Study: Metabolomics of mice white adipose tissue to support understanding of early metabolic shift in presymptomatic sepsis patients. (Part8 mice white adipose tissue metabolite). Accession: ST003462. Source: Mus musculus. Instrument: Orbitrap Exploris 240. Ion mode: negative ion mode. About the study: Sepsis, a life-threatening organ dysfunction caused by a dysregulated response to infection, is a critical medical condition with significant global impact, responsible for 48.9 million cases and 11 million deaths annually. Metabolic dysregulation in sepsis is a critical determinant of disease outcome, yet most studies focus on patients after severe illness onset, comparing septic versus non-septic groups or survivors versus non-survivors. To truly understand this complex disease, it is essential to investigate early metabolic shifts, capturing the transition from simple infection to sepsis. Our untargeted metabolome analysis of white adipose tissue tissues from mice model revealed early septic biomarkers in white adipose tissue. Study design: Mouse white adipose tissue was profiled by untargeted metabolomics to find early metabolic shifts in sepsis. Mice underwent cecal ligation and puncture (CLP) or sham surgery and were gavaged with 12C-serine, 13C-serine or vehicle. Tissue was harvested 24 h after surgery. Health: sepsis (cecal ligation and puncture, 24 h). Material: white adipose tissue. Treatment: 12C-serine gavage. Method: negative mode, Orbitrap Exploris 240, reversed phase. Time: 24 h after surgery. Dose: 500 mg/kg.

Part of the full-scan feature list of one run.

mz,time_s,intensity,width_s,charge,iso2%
347.841,682,2.9e4,8,-,-
221.842,682,3.4e4,33,-,-
582.880,682,2.8e4,12,-,-
337.876,682,2.8e4,11,-,-
186.114,682,2.7e4,10,-,-
403.849,683,3.4e4,11,-,-
606.789,683,3.0e4,8,-,-
181.907,683,2.7e4,7,-,-
117.000,684,4.2e4,41,-,-
778.711,684,3.7e4,14,-,-
102.957,684,2.9e4,13,-,-
102.934,684,7.4e4,7,-,-
481.792,684,3.4e4,7,-,-
189.889,684,3.1e4,14,-,-
159.008,684,2.8e4,3,-,-
539.825,684,2.6e4,8,-,-
450.843,685,3.6e4,5,-,-
340.203,685,3.5e4,5,-,-
193.997,686,2.7e4,13,-,-
398.887,686,2.6e4,4,-,-
174.926,686,5.2e4,78,-,-
201.867,686,4.8e4,3,-,-
202.929,686,4.5e4,21,-,-
259.872,686,3.8e4,8,-,-
182.902,686,3.5e4,31,-,-
271.874,686,3.4e4,4,-,-
328.891,686,3.4e4,15,-,-
550.800,686,3.3e4,11,-,-
83.931,686,2.9e4,5,-,-
392.893,686,2.7e4,5,-,-
162.933,687,3.4e4,14,-,-
325.907,687,3.3e4,5,-,-
208.977,687,3.3e4,24,-,-
214.926,687,3.3e4,16,-,-
324.908,687,3.1e4,12,-,-
257.906,687,2.7e4,6,-,-
238.858,688,3.5e4,15,-,-
105.017,688,3.0e4,5,-,-
594.839,688,3.0e4,7,-,-
236.920,688,2.8e4,36,-,-
402.851,688,2.7e4,8,-,-
215.862,688,2.6e4,4,-,-
257.920,688,4.3e4,74,-,-
538.801,688,3.8e4,18,-,-
530.793,688,3.4e4,13,-,-
557.813,688,2.8e4,5,-,-
246.908,688,2.8e4,10,-,-
154.974,689,3.2e4,7,-,-
384.874,690,4.7e4,22,-,-
187.097,690,3.7e4,4,-,-
394.817,690,3.7e4,37,-,-
186.888,690,2.9e4,9,-,-
452.923,690,2.6e4,11,-,-
744.785,690,3.6e4,14,-,-
192.890,690,3.6e4,18,-,-
748.724,690,3.6e4,16,-,-
276.896,690,2.7e4,6,-,-
134.988,691,3.9e4,13,-,-
165.844,691,3.4e4,8,-,-
493.819,691,3.0e4,5,-,-
451.808,692,3.4e4,29,-,-
617.768,692,3.4e4,6,-,-
674.775,692,2.8e4,5,-,-
147.935,692,2.7e4,7,-,-
223.951,692,4.9e4,158,-,-
89.941,692,4.1e4,35,-,-
608.736,692,3.3e4,9,-,-
330.899,692,3.2e4,21,-,-
173.876,692,2.9e4,11,-,-
321.889,692,2.7e4,10,-,-
611.717,693,3.8e4,11,-,-
191.946,693,3.7e4,25,-,-
147.942,693,3.7e4,49,-,-
624.707,693,3.7e4,14,-,-
123.911,693,3.4e4,23,-,-
860.676,694,3.9e4,7,-,-
598.854,694,3.7e4,10,-,-
238.858,694,3.5e4,23,-,-
186.934,694,3.4e4,24,-,-
320.833,694,3.0e4,29,-,-
306.859,694,2.9e4,5,-,-
591.762,694,2.7e4,9,-,-
219.951,694,1.1e5,28,-,-
343.893,694,3.1e4,32,-,-
299.825,694,2.6e4,11,-,-
327.906,695,4.4e4,94,-,-
147.947,695,4.3e4,43,-,-
673.742,695,4.2e4,129,-,-
348.839,695,3.9e4,9,-,-
477.778,695,3.0e4,24,-,-
541.824,696,3.8e4,84,-,-
602.765,696,3.3e4,20,-,-
679.705,696,3.2e4,12,-,-
284.878,696,2.7e4,6,-,-
102.934,696,8.6e4,11,-,-
357.922,696,4.2e4,18,-,-
766.695,696,3.8e4,13,-,-
271.228,696,3.7e4,5,-,-
174.952,696,3.7e4,24,-,-
556.720,696,3.7e4,50,-,-
83.931,696,3.6e4,12,-,-
262.858,696,3.4e4,7,-,-
189.940,696,3.2e4,12,-,-
186.853,696,3.2e4,4,-,-
201.867,696,3.1e4,5,-,-
244.884,696,2.8e4,5,-,-
340.203,696,2.8e4,10,-,-
308.864,697,4.8e4,86,-,-
468.816,697,4.2e4,57,-,-
221.842,697,3.9e4,9,-,-
228.897,697,3.9e4,10,-,-
204.974,697,3.4e4,11,-,-
170.833,697,3.3e4,12,-,-
318.872,697,3.1e4,11,-,-
176.949,698,3.6e4,4,-,-
264.889,698,3.6e4,22,-,-
550.800,698,3.2e4,8,-,-
276.896,698,2.8e4,5,-,-
215.862,698,2.7e4,7,-,-
606.735,698,2.6e4,5,-,-
260.902,698,4.0e4,6,-,-
778.711,698,3.9e4,16,-,-
372.901,698,3.8e4,24,-,-
159.008,698,3.4e4,4,-,-
553.877,698,2.7e4,8,-,-
793.691,699,4.2e4,54,-,-
256.868,699,3.2e4,11,-,-
617.767,699,2.9e4,5,-,-
342.854,699,4.5e4,36,-,-
407.879,699,3.2e4,27,-,-
756.741,699,3.1e4,14,-,-
178.904,700,4.1e4,34,-,-
538.826,700,3.2e4,7,-,-
285.853,701,3.7e4,14,-,-
394.817,701,3.3e4,5,-,-
437.814,701,3.2e4,7,-,-
314.848,701,2.9e4,14,-,-
182.902,701,3.8e4,14,-,-
147.935,702,3.2e4,11,-,-
221.842,702,3.1e4,6,-,-
582.881,702,2.7e4,10,-,-
184.890,703,4.4e4,84,-,-
816.709,703,3.9e4,8,-,-
455.786,703,3.6e4,6,-,-
355.849,703,3.6e4,47,-,-
398.887,703,3.6e4,10,-,-
192.891,703,3.1e4,4,-,-
519.778,703,3.6e4,33,-,-
616.767,703,3.3e4,6,-,-
146.942,703,3.0e4,11,-,-
318.891,703,2.9e4,7,-,-
280.869,703,2.6e4,5,-,-
132.923,704,3.9e4,57,-,-
450.842,704,3.6e4,12,-,-
248.922,704,3.2e4,11,-,-
630.765,704,2.8e4,5,-,-
102.934,705,7.6e4,6,-,-
624.707,705,4.6e4,20,-,-
690.750,705,3.9e4,17,-,-
173.876,705,3.9e4,10,-,-
166.994,705,3.8e4,39,-,-
667.704,705,3.3e4,4,-,-
522.777,705,3.2e4,10,-,-
271.874,705,3.1e4,4,-,-
215.862,705,2.8e4,4,-,-
176.949,705,2.6e4,4,-,-
680.058,705,8.8e4,5,1,46
669.749,705,3.6e4,35,-,-
507.876,705,3.5e4,16,-,-
557.814,705,3.1e4,6,-,-
241.914,706,6.3e4,39,-,-
121.905,706,6.2e4,12,-,-
114.949,706,4.5e4,10,-,-
127.942,706,3.8e4,51,-,-
452.923,706,3.5e4,8,-,-
190.924,706,3.2e4,6,-,-
171.947,706,3.0e4,11,-,-
670.029,707,5.8e4,5,-,-
672.026,707,5.0e4,5,-,-
617.768,707,3.6e4,11,-,-
530.792,707,3.4e4,5,-,-
594.838,707,3.2e4,8,-,-
324.846,707,2.9e4,12,-,-
251.915,707,2.9e4,7,-,-
230.905,707,2.6e4,5,-,-
204.974,707,3.5e4,15,-,-
324.908,707,3.4e4,16,-,-
462.878,708,6.9e4,27,-,-
756.741,708,4.0e4,3,-,-
130.984,708,3.3e4,12,-,-
403.849,708,3.3e4,21,-,-
130.940,708,2.7e4,7,-,-
357.922,709,4.3e4,31,-,-
141.936,709,3.4e4,30,-,-
539.826,709,3.2e4,12,-,-
256.921,709,3.2e4,9,-,-
192.890,709,2.9e4,7,-,-
463.890,709,3.7e4,8,-,-
348.839,709,3.6e4,24,-,-
306.908,710,3.7e4,32,-,-
790.696,710,3.3e4,18,-,-
464.164,710,3.3e4,13,-,-
582.881,710,3.2e4,11,-,-
679.705,710,3.2e4,6,-,-
608.736,710,3.1e4,12,-,-
598.854,710,3.1e4,5,-,-
426.103,710,3.1e4,11,-,-
189.889,710,2.8e4,4,-,-
274.960,711,4.4e4,32,-,-
518.831,711,4.2e4,22,-,-
550.799,711,3.9e4,10,-,-
214.926,711,3.6e4,6,-,-
678.796,711,3.5e4,10,-,-
535.807,711,3.4e4,16,-,-
83.931,711,3.4e4,3,-,-
164.896,711,3.3e4,5,-,-
276.896,711,3.1e4,8,-,-
134.988,711,2.6e4,6,-,-
284.878,711,2.6e4,3,-,-
102.933,711,7.5e4,7,-,-
112.988,711,5.3e4,9,-,-
237.959,711,2.9e4,5,-,-
219.950,712,8.8e4,4,-,-
227.887,712,2.6e4,5,-,-
451.808,713,4.0e4,40,-,-
256.868,713,3.6e4,6,-,-
299.824,713,2.8e4,8,-,-
264.889,713,3.8e4,11,-,-
123.911,713,2.7e4,7,-,-
497.813,713,2.6e4,5,-,-
216.870,714,4.0e4,15,-,-
538.801,714,3.7e4,8,-,-
414.851,714,3.6e4,34,-,-
488.778,714,3.5e4,3,-,-
214.880,714,3.5e4,11,-,-
204.018,715,5.4e4,195,-,-
271.874,715,3.3e4,7,-,-
147.935,715,3.2e4,12,-,-
748.725,715,3.2e4,9,-,-
337.876,715,2.6e4,15,-,-
206.855,715,4.5e4,27,-,-
128.871,715,3.5e4,7,-,-
246.908,716,3.2e4,12,-,-
511.828,717,7.5e4,37,-,-
496.790,717,4.8e4,99,-,-
174.951,717,4.6e4,28,-,-
142.929,717,3.4e4,15,-,-
119.033,717,2.7e4,3,-,-
498.850,717,2.6e4,5,-,-
187.098,717,2.6e4,6,-,-
219.951,717,1.1e5,5,-,-
102.934,717,7.7e4,7,-,-
146.884,717,4.1e4,16,-,-
305.870,717,3.9e4,104,-,-
384.874,717,3.8e4,23,-,-
407.879,717,3.7e4,37,-,-
136.906,717,3.5e4,76,-,-
223.901,718,1.3e5,63,-,-
265.148,718,3.9e4,22,-,-
394.818,718,3.4e4,12,-,-
202.929,718,2.9e4,3,-,-
342.825,718,2.9e4,4,-,-
328.891,718,2.8e4,10,-,-
215.862,718,2.6e4,5,-,-
611.717,719,3.3e4,12,-,-
466.796,719,3.2e4,7,-,-
594.838,719,3.2e4,11,-,-
530.792,719,3.0e4,8,-,-
204.897,719,3.0e4,7,-,-
482.811,719,2.7e4,4,-,-
472.812,719,2.6e4,5,-,-
330.899,719,2.6e4,3,-,-
147.939,719,4.1e4,41,-,-
157.863,719,3.6e4,24,-,-
630.765,719,2.6e4,6,-,-
616.768,720,3.8e4,18,-,-
154.974,720,3.4e4,20,-,-
320.834,720,3.2e4,8,-,-
336.846,720,2.8e4,8,-,-
176.949,721,3.2e4,12,-,-
553.875,721,3.1e4,11,-,-
667.705,721,2.8e4,4,-,-
390.872,721,4.9e4,72,-,-
517.779,721,4.1e4,91,-,-
483.792,721,3.2e4,13,-,-
417.849,721,3.2e4,22,-,-
256.868,721,3.1e4,8,-,-
732.750,721,2.6e4,10,-,-
130.939,721,2.6e4,11,-,-
159.887,722,4.1e4,165,-,-
538.801,722,3.7e4,7,-,-
477.778,722,3.4e4,11,-,-
481.793,722,3.2e4,3,-,-
219.951,722,1.0e5,8,-,-
319.890,722,4.3e4,51,-,-
455.787,722,3.9e4,22,-,-
450.842,722,3.3e4,8,-,-
292.883,722,3.2e4,16,-,-
227.887,722,2.8e4,7,-,-
189.889,722,2.7e4,7,-,-
204.974,722,2.6e4,7,-,-
356.130,723,4.4e4,5,-,-
793.691,723,4.2e4,12,-,-
365.884,723,3.9e4,46,-,-
117.000,723,3.7e4,15,-,-
276.896,723,3.7e4,14,-,-
285.853,723,3.3e4,14,-,-
533.808,723,2.7e4,7,-,-
860.677,723,2.6e4,5,-,-
187.873,723,2.6e4,4,-,-
175.962,724,5.8e4,24,-,-
474.781,724,4.5e4,139,-,-
302.874,724,3.8e4,30,-,-
538.827,724,3.5e4,5,-,-
579.813,724,3.1e4,11,-,-
582.881,724,2.6e4,9,-,-
266.896,724,4.7e4,40,-,-
522.776,724,3.4e4,14,-,-
333.865,724,3.3e4,13,-,-
134.988,724,3.2e4,7,-,-
488.808,724,3.1e4,11,-,-
89.941,724,3.0e4,8,-,-
102.957,724,2.8e4,18,-,-
237.959,725,2.6e4,7,-,-
358.841,726,4.9e4,75,-,-
147.947,726,4.1e4,20,-,-
251.915,726,3.2e4,7,-,-
189.940,726,3.2e4,15,-,-
244.884,726,3.1e4,6,-,-
778.711,726,2.9e4,33,-,-
222.841,726,2.8e4,5,-,-
766.694,726,3.4e4,11,-,-
342.854,727,5.2e4,25,-,-
238.858,727,3.9e4,47,-,-
355.849,727,3.7e4,21,-,-
488.780,727,3.6e4,12,-,-
131.944,727,3.3e4,28,-,-
202.929,727,3.1e4,6,-,-
790.696,727,2.8e4,5,-,-
394.817,727,2.8e4,12,-,-
218.868,727,2.6e4,10,-,-
219.951,728,9.9e4,10,-,-
678.796,728,3.0e4,6,-,-
367.877,728,2.8e4,10,-,-
216.870,728,2.8e4,13,-,-
220.945,728,2.8e4,9,-,-
102.934,728,7.7e4,13,-,-
579.813,728,4.0e4,9,-,-
324.908,728,3.0e4,8,-,-
264.889,728,3.0e4,9,-,-
481.793,728,2.6e4,5,-,-
178.904,729,3.4e4,14,-,-
450.842,729,3.1e4,5,-,-
369.877,729,3.0e4,5,-,-
306.925,729,2.6e4,5,-,-
464.163,730,4.1e4,10,-,-
104.929,730,4.0e4,26,-,-
176.949,730,3.9e4,11,-,-
271.874,730,3.8e4,18,-,-
152.978,730,2.9e4,5,-,-
257.920,730,3.7e4,7,-,-
518.831,730,3.6e4,15,-,-
260.902,730,3.4e4,15,-,-
328.890,730,3.0e4,4,-,-
748.725,731,4.4e4,6,-,-
133.904,731,4.0e4,198,-,-
417.848,731,3.2e4,7,-,-
181.907,731,3.1e4,9,-,-
187.097,731,3.1e4,32,-,-
764.694,731,3.0e4,7,-,-
100.953,732,3.4e4,8,-,-
591.762,732,3.2e4,7,-,-
348.839,732,3.2e4,6,-,-
208.977,732,3.0e4,8,-,-
344.864,732,2.9e4,11,-,-
214.926,732,2.9e4,12,-,-
561.865,732,2.9e4,6,-,-
624.707,732,4.8e4,12,-,-
112.988,732,4.5e4,12,-,-
318.891,732,3.5e4,5,-,-
147.935,732,3.1e4,5,-,-
321.889,732,3.1e4,8,-,-
336.846,732,2.8e4,7,-,-
527.807,732,2.6e4,6,-,-
256.868,733,3.5e4,37,-,-
667.704,733,3.2e4,7,-,-
192.890,733,3.1e4,18,-,-
530.792,733,3.1e4,11,-,-
405.848,733,3.0e4,5,-,-
164.896,733,2.9e4,5,-,-
463.890,734,4.6e4,17,-,-
515.823,734,4.6e4,76,-,-
507.876,734,3.3e4,34,-,-
455.787,734,2.7e4,9,-,-
398.887,734,3.0e4,13,-,-
204.897,734,2.6e4,5,-,-
251.938,735,4.9e4,56,-,-
544.819,735,3.9e4,13,-,-
285.853,735,3.5e4,14,-,-
320.834,735,3.5e4,8,-,-
